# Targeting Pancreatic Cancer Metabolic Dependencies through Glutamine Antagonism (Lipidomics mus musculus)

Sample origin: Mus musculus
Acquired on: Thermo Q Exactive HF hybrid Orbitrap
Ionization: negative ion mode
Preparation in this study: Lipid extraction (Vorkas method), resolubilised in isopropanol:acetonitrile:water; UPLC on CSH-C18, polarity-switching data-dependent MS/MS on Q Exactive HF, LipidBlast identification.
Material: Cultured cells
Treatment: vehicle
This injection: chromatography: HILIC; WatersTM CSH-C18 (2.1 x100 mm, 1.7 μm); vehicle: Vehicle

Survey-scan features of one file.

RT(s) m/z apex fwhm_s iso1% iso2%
319 400.344 9.6e3 7 - -
323 865.505 7.3e4 7 56 14
323 765.474 7.9e3 6 62 -
323 947.509 6.4e3 6 58 -
324 393.286 8.8e3 24 - -
329 492.347 2.1e4 7 20 -
329 553.876 1.6e4 6 - -
332 407.296 1.7e4 8 33 8
333 365.268 6.8e4 8 20 -
333 351.252 3.4e4 12 20 -
333 368.242 3.1e4 8 13 -
333 433.255 2.0e4 8 25 -
333 727.268 1.8e4 7 44 -
333 447.271 1.7e4 9 25 -
333 515.259 1.4e4 8 - -
333 730.243 8.4e3 5 24 -
333 615.540 8.3e3 9 41 -
333 529.274 7.2e3 11 29 -
333 450.246 6.9e3 8 - -
333 583.247 6.8e3 14 - -
333 423.227 6.3e3 8 - -
335 873.492 9.6e3 7 59 -
337 691.457 9.1e3 7 39 -
343 841.505 4.1e4 7 45 16
345 477.380 7.2e4 7 28 6
345 463.365 1.1e4 5 24 -
345 453.336 6.2e3 5 - -
346 570.450 2.0e4 7 38 -
346 567.476 6.6e3 7 - -
349 867.521 1.9e4 7 55 -
350 717.473 4.5e4 8 46 10
354 927.540 9.1e3 12 50 -
355 746.170 6.4e3 7 65 -
357 767.489 3.4e4 7 48 -
358 507.273 1.0e4 7 21 -
358 459.328 9.9e3 7 34 -
359 817.505 4.1e4 9 49 14
360 903.466 1.4e4 7 98 -
363 793.505 1.6e4 7 64 -
368 414.360 6.3e4 8 28 -
368 390.315 2.7e4 5 - -
368 400.344 2.2e4 8 25 -
368 392.312 8.8e3 7 - -
371 459.328 1.8e4 7 28 -
374 743.489 3.7e4 9 40 11
375 553.876 1.4e4 14 - -
379 423.227 1.6e4 8 17 34
379 805.505 9.2e3 7 58 -
379 523.257 7.1e3 9 40 -
379 518.233 6.5e3 8 - -
379 561.488 6.3e3 11 - -
380 433.255 5.2e4 8 24 -
380 447.271 4.7e4 8 24 -
380 515.259 3.2e4 8 28 -
380 615.540 2.9e4 8 41 -
380 589.519 2.2e4 7 41 -
380 468.316 2.1e4 8 29 -
380 501.243 1.7e4 11 25 -
380 529.274 1.6e4 8 30 -
380 450.246 1.5e4 8 22 -
380 597.262 1.5e4 8 26 -
380 441.254 1.4e4 8 27 -
380 583.247 1.3e4 8 29 -
380 403.214 1.3e4 7 - -
380 379.253 1.2e4 7 - -
380 671.523 1.1e4 5 46 -
380 491.214 8.3e3 7 - -
380 505.230 8.3e3 8 - -
380 507.199 8.2e3 7 - -
380 567.537 7.9e3 5 - -
380 509.242 7.8e3 8 - -
380 665.250 7.5e3 8 34 -
380 532.249 7.0e3 8 - -
380 425.196 6.9e3 8 - -
380 457.230 6.4e3 7 - -
380 409.211 6.3e3 7 - -
381 843.521 1.0e4 7 52 -
381 794.508 8.2e3 17 - -
384 779.474 3.7e4 8 41 9
384 403.344 6.3e3 7 - -
387 829.490 1.1e4 8 63 -
387 819.521 7.6e3 7 37 -
388 793.505 1.5e4 16 - -
391 665.442 8.1e3 8 35 -
395 407.296 1.3e4 8 35 -
395 887.493 1.2e4 9 56 -
396 514.387 5.4e4 8 33 4
396 511.412 4.6e4 8 33 -
396 487.368 2.7e4 7 25 25
396 497.397 2.3e4 8 27 -
396 731.489 8.0e3 8 38 -
398 708.484 2.1e4 8 42 8
400 855.505 3.5e4 8 47 14
404 691.457 2.7e4 8 33 -
405 731.537 2.0e4 7 45 11
406 553.876 1.0e4 28 - -
410 407.296 3.3e4 9 29 -
416 793.505 3.2e4 7 42 -
416 769.505 1.8e4 12 39 14
416 743.489 1.1e4 8 37 -
